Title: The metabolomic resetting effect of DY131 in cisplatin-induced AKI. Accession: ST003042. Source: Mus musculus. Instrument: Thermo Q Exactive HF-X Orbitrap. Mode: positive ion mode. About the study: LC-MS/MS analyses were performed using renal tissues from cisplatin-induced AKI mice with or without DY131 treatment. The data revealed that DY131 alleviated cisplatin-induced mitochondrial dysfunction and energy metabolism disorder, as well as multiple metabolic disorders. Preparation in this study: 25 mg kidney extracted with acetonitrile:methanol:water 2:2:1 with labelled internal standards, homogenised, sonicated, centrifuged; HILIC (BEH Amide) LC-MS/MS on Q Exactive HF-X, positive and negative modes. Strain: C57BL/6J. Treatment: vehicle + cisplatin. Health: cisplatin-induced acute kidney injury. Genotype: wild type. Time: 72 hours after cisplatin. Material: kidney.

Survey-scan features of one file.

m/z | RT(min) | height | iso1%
764.5 | 2.15 | 8.9e5 | -
757.6 | 2.24 | 6.5e5 | -
139.0 | 2.29 | 4.5e5 | -
765.5 | 2.30 | 4.2e5 | -
756.6 | 2.36 | 1.5e6 | -
87.1 | 2.36 | 5.6e5 | -
744.6 | 2.38 | 1.6e6 | 44
758.6 | 2.39 | 2.7e7 | 45
786.6 | 2.39 | 7.3e6 | 45
740.5 | 2.39 | 1.9e6 | 43
742.5 | 2.39 | 8.5e5 | 45
746.6 | 2.39 | 7.2e5 | -
760.6 | 2.41 | 1.2e7 | 42
732.6 | 2.41 | 2.6e6 | -
734.6 | 2.48 | 8.0e6 | -
762.6 | 2.48 | 1.3e6 | -
733.6 | 2.48 | 1.1e6 | -
730.5 | 2.48 | 5.4e5 | -
87.1 | 2.51 | 7.0e5 | -
235.1 | 2.51 | 4.3e5 | 15
150.1 | 2.53 | 5.0e5 | -
735.6 | 2.54 | 3.5e6 | 27
706.5 | 2.54 | 5.6e5 | 40
716.5 | 2.56 | 5.0e5 | 45
108.1 | 2.59 | 2.4e6 | 6
136.1 | 2.60 | 6.9e5 | -
137.0 | 2.60 | 4.2e5 | -
204.1 | 2.62 | 8.1e5 | 14
154.1 | 2.65 | 2.2e6 | 6
151.1 | 2.65 | 7.5e5 | -
114.1 | 2.65 | 7.5e5 | -
368.4 | 2.65 | 4.8e5 | 18
170.1 | 2.66 | 5.5e5 | -
385.3 | 2.66 | 4.4e5 | 30
878.6 | 2.69 | 1.2e6 | 62
181.0 | 2.69 | 1.1e6 | -
222.1 | 2.69 | 4.5e5 | 11
816.6 | 2.71 | 8.3e6 | 56
854.6 | 2.71 | 3.7e6 | 54
814.6 | 2.71 | 2.0e6 | -
774.5 | 2.72 | 5.5e6 | 46
318.3 | 2.72 | 4.5e5 | -
791.6 | 2.74 | 2.4e6 | -
772.5 | 2.74 | 1.7e6 | 53
818.6 | 2.75 | 2.2e7 | 51
750.5 | 2.75 | 3.5e6 | 45
752.6 | 2.75 | 1.8e6 | 43
834.6 | 2.77 | 1.5e7 | 53
832.6 | 2.77 | 1.1e7 | 51
748.5 | 2.77 | 4.3e6 | 38
810.6 | 2.78 | 2.7e7 | 49
830.6 | 2.78 | 7.3e6 | 59
724.5 | 2.78 | 4.9e6 | 36
806.6 | 2.80 | 9.6e7 | 52
792.6 | 2.80 | 9.2e7 | 48
790.6 | 2.81 | 4.3e6 | -
804.5 | 2.81 | 2.8e6 | -
778.6 | 2.81 | 1.5e6 | -
782.6 | 2.83 | 7.6e7 | 50
768.6 | 2.83 | 1.4e7 | 49
766.5 | 2.83 | 9.5e6 | 49
837.6 | 2.83 | 1.2e6 | -
726.5 | 2.83 | 1.1e6 | 40
627.5 | 2.84 | 1.0e6 | 36
625.5 | 2.84 | 6.5e5 | -
784.6 | 2.86 | 5.6e7 | 47
786.6 | 2.86 | 4.5e7 | 44
764.5 | 2.86 | 4.8e6 | -
700.5 | 2.86 | 5.7e5 | -
740.5 | 2.87 | 9.9e6 | 42
756.6 | 2.87 | 7.6e6 | 52
744.6 | 2.87 | 7.4e6 | 47
746.6 | 2.87 | 3.8e6 | 39
599.5 | 2.87 | 9.2e5 | 30
773.6 | 2.87 | 6.8e5 | -
758.6 | 2.89 | 1.5e8 | 44
760.6 | 2.89 | 6.5e7 | 38
184.1 | 2.89 | 1.8e6 | -
754.5 | 2.89 | 9.9e5 | -
742.5 | 2.90 | 4.5e6 | 46
601.5 | 2.90 | 5.3e5 | 49
732.6 | 2.92 | 1.5e7 | 45
730.5 | 2.92 | 3.2e6 | -
702.5 | 2.92 | 6.3e5 | -
734.6 | 2.93 | 5.0e7 | 46
720.6 | 2.93 | 1.3e6 | 46
718.6 | 2.93 | 1.2e6 | 46
706.5 | 2.95 | 4.2e6 | 39
716.5 | 2.95 | 3.5e6 | 44
764.6 | 2.95 | 7.4e5 | -
704.5 | 2.95 | 6.2e5 | -
575.5 | 2.95 | 5.4e5 | 39
145.0 | 2.96 | 8.1e5 | -
257.1 | 2.98 | 5.0e5 | -
181.0 | 2.99 | 2.9e6 | -
222.1 | 2.99 | 1.1e6 | 11
108.1 | 2.99 | 1.0e6 | -
87.1 | 2.99 | 5.4e5 | -
111.1 | 3.01 | 5.2e6 | 11
165.1 | 3.01 | 6.7e5 | 14
154.1 | 3.02 | 5.6e5 | -
336.1 | 3.05 | 1.0e7 | 24
352.2 | 3.05 | 2.2e6 | -
866.6 | 3.05 | 2.1e6 | 60
198.0 | 3.05 | 4.3e5 | -
102.1 | 3.07 | 5.4e5 | -
200.0 | 3.07 | 4.3e5 | -
273.1 | 3.08 | 6.7e6 | 9
178.1 | 3.08 | 3.7e6 | -
119.0 | 3.08 | 6.3e5 | -
272.1 | 3.08 | 5.9e5 | -
838.6 | 3.08 | 5.0e5 | -
137.0 | 3.10 | 5.0e8 | 5
114.1 | 3.10 | 3.2e8 | 4
250.1 | 3.10 | 2.2e7 | 10
227.1 | 3.10 | 1.3e7 | 8
159.0 | 3.10 | 3.4e6 | 11
175.0 | 3.10 | 1.6e6 | -
110.0 | 3.10 | 1.2e6 | -
136.6 | 3.10 | 1.1e6 | -
113.7 | 3.10 | 6.7e5 | -
86.1 | 3.10 | 5.2e5 | -
268.1 | 3.13 | 1.6e8 | 10
404.1 | 3.13 | 1.9e6 | 18
136.1 | 3.14 | 4.3e7 | -
126.0 | 3.16 | 1.0e6 | -
713.1 | 3.17 | 1.9e6 | -
711.1 | 3.17 | 1.6e6 | -
715.1 | 3.17 | 1.4e6 | -
717.1 | 3.17 | 8.5e5 | -
709.1 | 3.17 | 8.1e5 | -
338.0 | 3.19 | 4.2e5 | -
320.1 | 3.20 | 2.1e6 | 19
336.1 | 3.20 | 1.0e6 | 22
177.0 | 3.20 | 4.1e5 | -
331.2 | 3.25 | 3.6e6 | 15
198.0 | 3.25 | 7.1e5 | -
111.1 | 3.28 | 3.3e6 | -
456.4 | 3.29 | 6.4e5 | -
454.4 | 3.31 | 1.3e6 | 27
472.3 | 3.31 | 5.2e5 | -
181.0 | 3.32 | 3.9e6 | 8
145.0 | 3.32 | 5.7e5 | 6
128.1 | 3.34 | 3.9e6 | 7
448.3 | 3.34 | 2.8e6 | 27
226.1 | 3.34 | 2.1e6 | 10
112.1 | 3.34 | 1.6e6 | -
165.1 | 3.34 | 1.1e6 | -
452.4 | 3.34 | 5.6e5 | -
428.4 | 3.35 | 7.1e6 | 27
426.4 | 3.35 | 5.7e6 | 25
222.1 | 3.35 | 1.5e6 | 10
317.2 | 3.37 | 1.0e6 | -
175.1 | 3.37 | 7.7e5 | 8
811.7 | 3.38 | 5.8e6 | 51
813.7 | 3.38 | 4.6e6 | 47
424.3 | 3.38 | 3.0e6 | 25
799.7 | 3.38 | 4.3e5 | 45
400.3 | 3.40 | 1.2e7 | 25
785.6 | 3.40 | 2.8e6 | 49
809.7 | 3.40 | 7.9e5 | 59
398.3 | 3.41 | 1.3e6 | 29
122.1 | 3.41 | 7.3e5 | -
162.1 | 3.41 | 5.1e5 | -
198.1 | 3.41 | 4.5e5 | -
159.1 | 3.43 | 4.7e6 | 4
257.0 | 3.43 | 3.0e6 | -
164.1 | 3.43 | 2.4e6 | -
249.1 | 3.43 | 6.4e5 | -
757.6 | 3.43 | 6.0e5 | -
759.6 | 3.43 | 5.1e5 | -
116.0 | 3.43 | 5.0e5 | 7
198.5 | 3.43 | 4.8e5 | -
336.1 | 3.43 | 4.6e5 | -
166.1 | 3.44 | 8.3e6 | 6
212.1 | 3.44 | 4.4e5 | -
190.0 | 3.46 | 5.1e6 | 9
731.6 | 3.46 | 1.7e6 | 39
729.6 | 3.46 | 1.1e6 | 41
450.3 | 3.46 | 7.4e5 | 11
396.3 | 3.46 | 4.8e5 | -
372.3 | 3.47 | 2.3e6 | 24
196.1 | 3.47 | 4.3e5 | -
703.6 | 3.49 | 6.2e7 | 43
701.6 | 3.49 | 2.3e7 | 43
184.1 | 3.49 | 4.2e6 | 7
370.3 | 3.49 | 9.2e5 | 23
725.6 | 3.49 | 7.4e5 | 47
689.6 | 3.50 | 1.3e6 | 46
675.5 | 3.52 | 8.3e5 | 41
860.6 | 3.52 | 5.9e5 | 62
568.3 | 3.53 | 8.7e6 | 31
142.0 | 3.53 | 2.5e6 | -
124.0 | 3.53 | 6.1e5 | -
544.3 | 3.55 | 7.9e6 | 31
206.0 | 3.55 | 3.2e6 | 11
506.4 | 3.55 | 1.1e6 | 25
286.0 | 3.55 | 4.2e5 | -
344.3 | 3.57 | 4.6e5 | -
522.4 | 3.58 | 1.2e7 | -
496.3 | 3.58 | 4.6e6 | -
128.1 | 3.58 | 4.1e6 | -
480.3 | 3.58 | 2.1e6 | 30
520.3 | 3.60 | 1.7e7 | 42
627.5 | 3.60 | 6.6e6 | 44
904.6 | 3.60 | 2.2e6 | 51
625.5 | 3.60 | 1.7e6 | 46
887.6 | 3.60 | 1.2e6 | 47
651.5 | 3.60 | 8.5e5 | 46
902.6 | 3.60 | 5.5e5 | 52
466.3 | 3.61 | 8.3e5 | -
496.3 | 3.63 | 2.5e7 | -
464.3 | 3.63 | 1.8e6 | 23
623.5 | 3.63 | 6.2e5 | 51
552.4 | 3.63 | 4.3e5 | -
502.3 | 3.64 | 2.4e6 | 26
599.5 | 3.64 | 1.2e6 | 41
100.1 | 3.64 | 1.1e6 | -
361.3 | 3.64 | 7.0e5 | 33
550.4 | 3.64 | 6.2e5 | -
524.4 | 3.66 | 7.2e7 | 39
812.5 | 3.66 | 4.5e6 | 45
538.4 | 3.66 | 8.9e5 | -
836.5 | 3.66 | 8.6e5 | 51
810.5 | 3.66 | 6.2e5 | 57
462.3 | 3.66 | 4.9e5 | -
808.5 | 3.66 | 4.1e5 | 56
438.3 | 3.67 | 1.6e6 | 23
546.4 | 3.67 | 8.5e5 | 27
601.5 | 3.67 | 5.9e5 | 48
522.4 | 3.69 | 1.5e7 | 27
603.5 | 3.69 | 8.8e5 | 47
1047.7 | 3.69 | 4.3e5 | -
510.4 | 3.70 | 2.9e6 | 28
784.5 | 3.70 | 1.4e6 | 44
216.1 | 3.70 | 1.2e6 | 11
1019.7 | 3.70 | 4.6e5 | 49
520.3 | 3.72 | 9.7e6 | 26
442.4 | 3.72 | 2.7e6 | 28
444.4 | 3.72 | 1.1e6 | -
575.5 | 3.72 | 8.6e5 | 46
790.6 | 3.72 | 4.7e5 | 55
577.5 | 3.72 | 4.6e5 | -
496.3 | 3.73 | 1.9e8 | 27
991.7 | 3.73 | 3.8e6 | 57
518.3 | 3.73 | 1.7e6 | 31
788.5 | 3.73 | 9.3e5 | 44
104.1 | 3.73 | 7.1e5 | -
534.3 | 3.73 | 7.0e5 | 31
508.4 | 3.75 | 3.1e6 | 34
494.3 | 3.75 | 1.2e6 | -
146.1 | 3.75 | 9.1e5 | -
148.0 | 3.75 | 4.5e5 | -
440.3 | 3.76 | 1.2e6 | -
502.3 | 3.76 | 1.0e6 | -
480.3 | 3.78 | 4.2e6 | -
214.1 | 3.78 | 5.5e5 | -
506.4 | 3.78 | 4.9e5 | -
341.3 | 3.78 | 4.4e5 | 22
482.4 | 3.79 | 2.9e7 | 24
416.3 | 3.79 | 4.3e6 | 25
130.1 | 3.79 | 2.1e6 | -
414.3 | 3.79 | 1.6e6 | -
504.3 | 3.79 | 6.1e5 | -
478.3 | 3.81 | 5.4e5 | -
454.3 | 3.82 | 5.0e6 | 22
468.3 | 3.82 | 7.5e5 | 20
412.3 | 3.82 | 5.5e5 | -
313.3 | 3.82 | 4.3e5 | 20
466.3 | 3.84 | 1.8e6 | 23
388.3 | 3.87 | 1.3e6 | 24
386.3 | 3.87 | 4.1e5 | 30
440.3 | 3.88 | 3.3e6 | 24
248.2 | 3.88 | 1.2e6 | 14
175.1 | 3.90 | 2.4e6 | 6
526.4 | 3.90 | 1.2e6 | 29
111.1 | 3.90 | 1.0e6 | -
116.1 | 3.91 | 3.2e6 | 6
155.1 | 3.91 | 5.3e5 | -
129.1 | 3.93 | 7.4e5 | -
84.1 | 3.93 | 4.7e5 | 8
137.0 | 3.96 | 1.7e8 | 5
110.0 | 3.96 | 7.1e5 | -
327.1 | 3.96 | 4.8e5 | -
269.1 | 3.97 | 2.8e7 | 10
537.2 | 3.97 | 8.0e6 | 22
404.1 | 3.97 | 1.6e6 | 19
178.1 | 3.97 | 1.3e6 | 8
380.1 | 3.97 | 7.3e5 | -
360.3 | 3.99 | 6.6e5 | -
141.1 | 4.00 | 4.9e6 | 7
291.1 | 4.02 | 1.9e6 | 11
307.0 | 4.02 | 1.7e6 | 10
240.1 | 4.02 | 9.1e5 | 15
559.1 | 4.02 | 8.7e5 | 21
158.1 | 4.03 | 1.1e6 | -
102.1 | 4.05 | 4.9e5 | -
136.1 | 4.06 | 1.8e7 | -
146.0 | 4.16 | 3.6e6 | -
556.4 | 4.16 | 8.3e5 | 28
191.0 | 4.19 | 2.4e6 | 6
260.2 | 4.19 | 1.1e6 | 13
220.1 | 4.20 | 2.5e6 | 11
152.1 | 4.20 | 1.6e6 | -
203.1 | 4.20 | 1.0e6 | -
316.2 | 4.28 | 9.5e5 | 18
134.0 | 4.28 | 8.2e5 | -
250.0 | 4.28 | 5.3e5 | -
144.1 | 4.30 | 6.2e6 | 7
162.1 | 4.31 | 4.6e5 | -
150.1 | 4.34 | 9.8e5 | 7
160.1 | 4.36 | 2.8e6 | 8
546.3 | 4.36 | 5.1e5 | 28
244.1 | 4.36 | 4.9e5 | 11
112.1 | 4.37 | 1.1e7 | -
174.1 | 4.39 | 4.3e5 | 9
188.1 | 4.40 | 1.5e6 | 8
361.3 | 4.40 | 1.3e6 | 27
210.1 | 4.40 | 7.1e5 | -
126.1 | 4.42 | 6.0e5 | -
88.1 | 4.43 | 1.1e6 | -
214.1 | 4.43 | 6.2e5 | 12
122.1 | 4.43 | 6.1e5 | -
223.1 | 4.45 | 9.1e5 | -
100.1 | 4.45 | 5.2e5 | -
113.1 | 4.45 | 4.5e5 | -
526.3 | 4.46 | 1.5e6 | 27
246.2 | 4.48 | 1.7e6 | 11
74.1 | 4.48 | 1.2e6 | 7
127.1 | 4.50 | 5.6e6 | -
280.1 | 4.51 | 6.2e5 | 9
104.1 | 4.56 | 1.5e6 | -
583.3 | 4.56 | 6.2e5 | 32
341.3 | 4.56 | 4.4e5 | 24
302.2 | 4.61 | 2.8e6 | 16
99.1 | 4.61 | 1.3e6 | -
89.0 | 4.65 | 1.7e6 | -
130.1 | 4.70 | 7.1e5 | -
232.2 | 4.71 | 7.0e6 | 12
166.1 | 4.75 | 2.1e7 | 8
120.1 | 4.75 | 1.2e7 | 7
103.1 | 4.75 | 1.1e6 | -
74.1 | 4.76 | 9.1e5 | -
152.1 | 4.78 | 1.0e7 | 5
284.1 | 4.78 | 5.4e6 | 10
188.1 | 4.78 | 1.5e6 | 12
205.1 | 4.78 | 1.4e6 | -
99.1 | 4.78 | 1.1e6 | -
172.1 | 4.78 | 5.9e5 | -
192.1 | 4.78 | 4.5e5 | -
155.0 | 4.78 | 4.2e5 | -
202.1 | 4.79 | 7.6e5 | -
306.1 | 4.79 | 6.5e5 | -
193.0 | 4.79 | 4.2e5 | -
132.1 | 4.81 | 4.0e7 | 6
104.1 | 4.81 | 1.0e7 | -
86.1 | 4.81 | 7.0e6 | 6
322.1 | 4.81 | 7.6e5 | 11
220.1 | 4.81 | 7.5e5 | -
173.1 | 4.81 | 6.6e5 | -
135.1 | 4.82 | 2.4e6 | -
207.2 | 4.85 | 5.8e6 | 11
104.1 | 4.87 | 4.0e8 | 5
221.2 | 4.90 | 1.3e7 | 11
118.1 | 4.91 | 6.9e7 | 5
235.2 | 4.91 | 1.4e6 | -
127.1 | 4.91 | 8.9e5 | -
140.1 | 4.91 | 7.2e5 | -
276.2 | 4.97 | 6.7e5 | 17
132.1 | 4.99 | 2.1e7 | 6
86.1 | 5.00 | 5.4e6 | 5
186.1 | 5.02 | 6.0e5 | -
117.1 | 5.04 | 4.4e5 | -
218.1 | 5.07 | 4.4e6 | 9
165.1 | 5.07 | 1.4e6 | -
181.0 | 5.08 | 4.6e6 | 7
130.1 | 5.08 | 3.0e6 | 5
283.1 | 5.08 | 6.6e5 | -
222.1 | 5.10 | 1.5e6 | -
105.1 | 5.13 | 2.9e6 | -
137.0 | 5.13 | 1.2e6 | -
112.1 | 5.13 | 6.3e5 | -
136.1 | 5.14 | 3.9e6 | -
111.1 | 5.14 | 4.5e5 | -
150.1 | 5.16 | 5.7e6 | 5
133.0 | 5.16 | 1.0e6 | 15
288.1 | 5.21 | 5.9e5 | 14
162.1 | 5.24 | 1.1e7 | 6
116.1 | 5.24 | 6.9e5 | -
84.0 | 5.24 | 6.7e5 | -
171.1 | 5.25 | 1.0e6 | -
176.2 | 5.27 | 2.9e6 | -
167.0 | 5.28 | 2.0e7 | 4
143.1 | 5.28 | 3.8e6 | -
108.0 | 5.28 | 1.5e6 | -
751.1 | 5.28 | 7.2e5 | -
246.0 | 5.28 | 4.6e5 | -
126.0 | 5.30 | 1.9e8 | 2
137.1 | 5.30 | 3.9e7 | 6
251.0 | 5.30 | 1.2e7 | 4
